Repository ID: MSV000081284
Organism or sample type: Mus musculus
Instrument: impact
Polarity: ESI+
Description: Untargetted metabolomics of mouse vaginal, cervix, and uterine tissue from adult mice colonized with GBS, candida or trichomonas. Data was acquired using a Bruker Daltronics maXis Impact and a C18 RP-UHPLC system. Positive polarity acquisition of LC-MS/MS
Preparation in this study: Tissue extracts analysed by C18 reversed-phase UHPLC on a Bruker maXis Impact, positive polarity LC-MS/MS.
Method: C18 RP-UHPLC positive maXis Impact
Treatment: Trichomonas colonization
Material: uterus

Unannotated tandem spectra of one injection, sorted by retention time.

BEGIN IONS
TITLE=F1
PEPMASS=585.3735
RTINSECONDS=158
102.093 40
103.097 4
123.116 5
145.048 4
184.168 6
202.106 57
203.108 6
284.184 8
302.193 5
385.264 4
402.210 8
467.347 4
485.365 3
558.016 12
585.373 100
END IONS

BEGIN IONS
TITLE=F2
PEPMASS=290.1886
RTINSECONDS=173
81.071 10
84.083 8
99.046 9
101.023 5
102.092 51
103.097 4
123.118 45
124.121 8
128.109 8
145.051 64
146.052 9
193.139 4
202.107 100
203.109 10
228.119 5
245.149 7
284.181 4
END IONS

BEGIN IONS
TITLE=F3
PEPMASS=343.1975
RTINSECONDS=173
99.041 5
102.093 7
105.035 5
123.117 19
145.050 48
162.073 6
202.107 100
203.108 11
228.121 7
243.143 9
250.940 5
END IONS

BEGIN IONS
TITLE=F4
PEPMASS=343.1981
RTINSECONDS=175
81.072 7
99.043 9
102.091 7
123.115 17
124.080 5
145.049 53
178.126 9
202.106 100
203.110 10
228.120 8
243.144 7
331.215 6
END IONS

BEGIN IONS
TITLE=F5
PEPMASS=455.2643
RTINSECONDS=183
129.103 3
155.072 3
455.263 100
END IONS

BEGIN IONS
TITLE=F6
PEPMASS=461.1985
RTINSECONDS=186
89.061 3
129.102 2
459.185 27
461.198 100
END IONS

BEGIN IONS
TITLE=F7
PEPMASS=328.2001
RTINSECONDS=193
81.072 16
84.082 6
99.044 17
100.074 4
101.026 10
102.091 10
110.096 4
115.041 10
123.117 39
128.105 4
143.094 20
145.049 59
146.052 7
156.105 6
159.064 18
162.073 4
202.074 4
202.106 100
203.109 7
216.121 33
227.134 5
228.121 12
243.144 5
245.148 9
284.180 4
324.218 4
END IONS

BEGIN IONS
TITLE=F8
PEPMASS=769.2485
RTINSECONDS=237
70.068 24
72.084 12
84.046 22
84.083 24
86.098 39
101.072 14
102.055 25
104.054 34
110.072 15
120.080 17
129.102 100
136.076 43
149.074 32
157.098 15
169.132 12
186.123 19
187.144 41
201.123 23
203.064 11
215.138 35
229.118 12
240.132 13
242.147 12
243.078 12
244.090 15
260.106 75
300.119 16
304.112 13
373.189 28
383.155 12
453.804 15
604.891 17
668.908 25
669.410 29
732.959 28
733.458 14
END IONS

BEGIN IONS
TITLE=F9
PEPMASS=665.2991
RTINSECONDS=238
84.083 2
86.098 2
104.052 2
110.072 2
120.082 2
136.076 3
240.133 2
475.217 4
476.221 2
622.023 2
663.288 5
665.301 100
END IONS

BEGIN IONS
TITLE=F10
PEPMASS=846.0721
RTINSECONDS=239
72.083 13
84.046 20
84.082 18
86.098 23
87.101 10
102.056 16
104.054 29
110.072 12
120.083 16
129.102 100
136.076 13
149.072 25
157.098 14
175.117 10
185.090 17
185.166 27
186.122 21
187.143 30
195.112 13
201.123 13
215.136 20
243.086 10
243.134 16
244.091 10
244.137 12
260.106 68
373.184 23
401.164 10
446.258 11
512.202 11
520.267 11
668.905 17
669.410 23
732.956 22
733.459 14
796.986 14
END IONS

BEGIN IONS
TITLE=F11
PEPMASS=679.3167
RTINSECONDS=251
110.071 3
129.102 4
622.026 4
679.316 100
END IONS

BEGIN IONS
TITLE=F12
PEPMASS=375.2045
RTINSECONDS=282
134.057 8
331.212 6
332.222 5
373.189 32
375.202 100
END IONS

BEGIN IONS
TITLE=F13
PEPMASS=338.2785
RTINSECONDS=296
116.069 2
125.107 2
142.086 5
153.127 2
154.132 4
157.100 2
166.130 3
208.143 2
226.155 47
227.156 7
228.167 2
228.190 2
254.206 2
331.221 2
338.280 100
END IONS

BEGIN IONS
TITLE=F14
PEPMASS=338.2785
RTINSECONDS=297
74.060 1
116.070 4
123.114 1
125.106 2
142.085 6
143.091 1
153.129 2
154.133 5
155.134 1
166.132 8
167.132 2
198.122 2
202.108 1
226.154 53
227.157 9
228.198 2
331.216 2
338.279 100
END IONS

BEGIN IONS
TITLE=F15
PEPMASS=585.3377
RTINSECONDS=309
123.117 20
145.051 4
159.063 7
202.106 17
216.122 100
217.127 12
242.139 5
324.216 21
371.218 44
372.218 8
475.995 4
558.020 16
585.337 34
END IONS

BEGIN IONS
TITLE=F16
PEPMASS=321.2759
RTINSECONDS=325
95.086 3
139.071 8
209.150 100
210.153 5
321.276 12
END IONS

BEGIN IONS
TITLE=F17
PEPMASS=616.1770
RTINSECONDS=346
125.994 1
393.970 2
415.967 1
437.190 1
438.191 1
455.984 1
475.999 2
477.990 2
498.151 1
540.009 4
543.157 1
555.175 2
556.167 1
557.035 1
557.163 35
558.016 3
558.164 13
559.169 2
614.180 6
616.177 100
END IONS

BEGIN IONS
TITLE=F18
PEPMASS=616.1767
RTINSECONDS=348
393.965 1
413.973 1
437.191 1
475.992 1
477.990 1
498.145 1
540.007 3
555.166 2
556.174 1
557.091 2
557.163 33
558.023 1
558.166 10
559.165 2
614.182 8
616.177 100
END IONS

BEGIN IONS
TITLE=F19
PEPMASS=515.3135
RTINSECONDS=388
86.098 11
104.108 50
146.982 30
184.072 3
313.275 25
314.278 6
415.219 3
459.247 100
460.252 18
461.259 2
478.335 4
486.272 2
END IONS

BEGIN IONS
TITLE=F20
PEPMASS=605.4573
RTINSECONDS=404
81.072 10
91.054 8
93.071 10
95.086 11
105.069 8
107.085 13
117.070 8
119.086 16
121.102 11
131.085 25
133.101 12
143.084 12
145.101 12
149.095 9
149.134 9
155.086 10
157.101 11
159.117 10
161.131 10
169.100 9
175.148 10
183.116 10
184.072 9
189.163 9
251.180 9
253.193 9
283.262 11
303.230 19
327.229 8
341.244 11
477.377 12
478.376 9
569.435 9
587.449 10
588.450 8
605.456 100
END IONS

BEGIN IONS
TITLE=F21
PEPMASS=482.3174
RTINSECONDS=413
164.128 2
244.085 3
283.262 100
284.265 21
285.272 4
339.291 4
341.304 19
342.307 5
482.315 4
END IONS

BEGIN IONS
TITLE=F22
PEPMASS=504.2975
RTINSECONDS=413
102.092 11
104.108 7
120.968 3
125.000 3
164.008 3
184.071 7
283.263 100
284.266 24
285.269 2
341.302 6
380.313 5
461.265 4
504.297 22
END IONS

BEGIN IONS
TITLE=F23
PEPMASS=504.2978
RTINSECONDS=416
102.089 12
104.108 19
184.072 18
283.262 100
284.265 28
380.312 9
504.295 29
END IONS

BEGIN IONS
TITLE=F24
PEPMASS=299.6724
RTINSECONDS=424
86.098 11
104.108 37
112.991 20
125.000 23
131.002 23
136.932 16
139.030 7
149.012 14
150.037 8
154.943 19
162.944 6
167.025 5
167.045 7
172.950 15
180.957 19
184.073 100
190.961 14
198.967 13
210.968 7
216.977 26
228.978 18
246.990 5
276.052 5
END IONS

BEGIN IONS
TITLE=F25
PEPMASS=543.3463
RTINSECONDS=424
86.098 5
104.108 37
146.982 19
184.072 3
341.304 20
342.307 3
443.254 3
487.280 100
488.282 17
506.361 4
543.345 3
END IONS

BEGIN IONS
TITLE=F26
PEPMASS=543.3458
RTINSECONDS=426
86.098 6
104.108 36
146.981 22
184.073 5
341.305 24
342.308 5
487.280 100
488.284 15
END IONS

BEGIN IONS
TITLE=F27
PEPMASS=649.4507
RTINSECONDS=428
184.072 29
185.077 2
466.238 1
646.407 3
647.416 1
647.459 1
649.451 100
END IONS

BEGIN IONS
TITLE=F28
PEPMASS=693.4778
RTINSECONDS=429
184.073 65
185.071 6
487.283 3
511.369 4
693.478 100
END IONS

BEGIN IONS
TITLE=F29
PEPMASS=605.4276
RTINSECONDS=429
104.108 1
184.073 10
283.266 1
341.303 1
342.308 2
463.307 1
473.291 1
477.228 1
487.281 2
488.288 1
546.350 1
561.282 1
605.424 100
END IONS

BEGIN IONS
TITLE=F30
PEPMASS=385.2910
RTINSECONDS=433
143.087 7
283.262 78
284.265 14
369.210 8
385.292 100
END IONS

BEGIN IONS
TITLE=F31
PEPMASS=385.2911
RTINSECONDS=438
283.263 20
297.279 4
370.220 5
385.294 100
END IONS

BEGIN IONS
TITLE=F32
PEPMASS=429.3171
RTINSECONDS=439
184.075 5
311.294 13
312.293 4
429.317 100
END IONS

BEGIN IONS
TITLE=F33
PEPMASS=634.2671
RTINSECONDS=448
142.938 2
184.072 8
204.031 11
311.225 2
311.294 100
312.297 19
313.296 2
364.263 2
368.350 13
369.353 3
510.281 34
511.291 9
512.291 2
634.268 40
END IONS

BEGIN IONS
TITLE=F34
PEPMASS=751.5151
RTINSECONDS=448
131.084 3
146.986 3
147.114 4
184.073 52
311.291 11
341.304 4
361.273 9
364.263 4
385.275 12
386.278 5
398.245 7
570.528 9
609.525 6
610.527 4
694.517 8
748.447 5
749.472 3
751.520 100
END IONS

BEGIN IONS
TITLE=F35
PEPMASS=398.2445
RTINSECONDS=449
125.002 3
163.017 4
184.073 4
297.275 9
319.191 3
337.208 15
338.208 5
396.238 4
398.245 100
END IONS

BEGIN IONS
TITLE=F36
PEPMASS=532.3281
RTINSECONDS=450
102.092 10
222.039 3
311.294 100
312.297 24
408.344 7
532.328 37
END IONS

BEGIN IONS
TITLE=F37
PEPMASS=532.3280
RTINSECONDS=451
102.092 11
142.083 2
311.294 100
312.297 24
313.302 3
408.344 7
532.328 32
END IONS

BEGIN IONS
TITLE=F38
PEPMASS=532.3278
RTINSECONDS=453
102.092 10
142.083 2
311.294 100
312.297 23
408.345 7
409.346 2
532.330 34
END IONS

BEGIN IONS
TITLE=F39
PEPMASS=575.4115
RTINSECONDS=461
184.073 11
230.069 3
478.331 2
515.311 3
575.415 100
END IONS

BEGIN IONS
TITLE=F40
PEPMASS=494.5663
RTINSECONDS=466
184.075 4
251.043 3
363.172 4
441.218 4
478.322 3
494.566 100
END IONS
